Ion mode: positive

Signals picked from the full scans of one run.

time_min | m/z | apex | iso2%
1.56 | 678.505 | 4.2e5 | -
1.56 | 716.521 | 4.0e5 | -
1.56 | 190.050 | 2.9e5 | -
1.56 | 811.666 | 2.8e5 | -
1.56 | 125.000 | 2.7e5 | -
1.56 | 82.951 | 1.9e5 | -
1.56 | 81.618 | 1.6e5 | -
1.56 | 84.506 | 1.4e5 | -
1.56 | 83.616 | 1.2e5 | -
1.56 | 810.524 | 1.2e5 | -
1.56 | 406.785 | 1.2e5 | -
1.56 | 628.193 | 1.2e5 | -
1.56 | 92.844 | 1.1e5 | -
1.56 | 83.066 | 9.2e4 | -
1.59 | 689.557 | 3.7e5 | -
1.59 | 300.198 | 3.5e5 | -
1.59 | 740.557 | 3.4e5 | -
1.59 | 538.520 | 2.7e5 | -
1.59 | 441.787 | 2.7e5 | -
1.59 | 824.648 | 2.7e5 | -
1.59 | 664.528 | 2.3e5 | -
1.59 | 150.027 | 2.3e5 | -
1.59 | 820.582 | 2.2e5 | -
1.59 | 466.175 | 2.1e5 | -
1.59 | 729.589 | 2.1e5 | -
1.59 | 84.618 | 2.0e5 | -
1.59 | 312.325 | 1.9e5 | -
1.59 | 392.254 | 1.9e5 | -
1.59 | 691.544 | 1.8e5 | -
1.59 | 242.175 | 1.7e5 | -
1.59 | 765.559 | 1.6e5 | -
1.59 | 369.351 | 1.5e5 | -
1.59 | 84.283 | 1.4e5 | -
1.59 | 87.509 | 1.4e5 | -
1.59 | 471.306 | 1.1e5 | -
1.59 | 756.585 | 1.1e5 | -
1.59 | 71.084 | 1.1e5 | -
1.59 | 818.638 | 1.0e5 | -
1.59 | 78.279 | 9.9e4 | -
1.59 | 90.091 | 9.3e4 | -
1.59 | 78.614 | 8.8e4 | -
1.59 | 223.063 | 8.8e4 | -
1.59 | 86.838 | 8.5e4 | -
1.59 | 77.950 | 7.3e4 | -
1.61 | 362.758 | 2.9e5 | -
1.61 | 78.285 | 2.4e5 | -
1.61 | 785.650 | 1.7e5 | -
1.61 | 460.203 | 1.4e5 | -
1.61 | 530.288 | 9.9e4 | -
1.61 | 713.530 | 9.7e4 | -
1.61 | 784.512 | 8.1e4 | -
1.64 | 485.358 | 3.2e5 | -
1.64 | 84.396 | 3.1e5 | -
1.64 | 698.510 | 1.5e5 | -
1.64 | 816.586 | 1.2e5 | -
1.64 | 352.320 | 1.1e5 | -
1.64 | 684.495 | 1.0e5 | -
1.64 | 280.162 | 8.8e4 | -
1.66 | 776.579 | 3.5e5 | -
1.66 | 271.525 | 1.1e5 | -
1.66 | 294.860 | 1.0e5 | -
1.66 | 432.237 | 9.6e4 | -
1.69 | 731.605 | 4.3e5 | -
1.69 | 706.583 | 2.6e5 | -
1.69 | 84.731 | 1.8e5 | -
1.69 | 155.107 | 9.9e4 | -
1.72 | 733.587 | 2.1e5 | -
1.72 | 812.673 | 1.7e5 | -
1.72 | 82.951 | 1.5e5 | -
1.72 | 415.211 | 1.1e5 | -
1.72 | 798.561 | 8.2e4 | -
1.74 | 702.564 | 5.1e5 | -
1.74 | 87.397 | 2.3e5 | -
1.74 | 86.950 | 1.6e5 | -
1.74 | 81.392 | 1.6e5 | -
1.74 | 760.640 | 1.4e5 | -
1.74 | 309.226 | 1.1e5 | -
1.74 | 164.143 | 1.0e5 | -
1.74 | 353.163 | 1.0e5 | -
1.74 | 209.153 | 7.7e4 | -
1.77 | 275.112 | 1.5e5 | -
1.77 | 101.060 | 1.4e5 | -
1.77 | 864.574 | 7.5e4 | -
1.77 | 313.321 | 7.3e4 | -
1.79 | 717.589 | 2.4e5 | -
1.79 | 84.396 | 2.3e5 | -
1.79 | 358.367 | 1.7e5 | -
1.79 | 544.340 | 1.5e5 | -
1.79 | 482.324 | 1.0e5 | -
1.79 | 776.549 | 9.2e4 | -
1.79 | 703.637 | 7.5e4 | -
1.82 | 525.374 | 3.8e5 | -
1.82 | 163.075 | 1.8e5 | -
1.82 | 81.170 | 8.9e4 | -
1.82 | 810.677 | 8.6e4 | -
1.82 | 123.055 | 8.0e4 | -
1.84 | 238.092 | 3.9e5 | -
1.84 | 791.623 | 3.1e5 | -
1.84 | 393.158 | 2.5e5 | -
1.84 | 87.063 | 2.4e5 | -
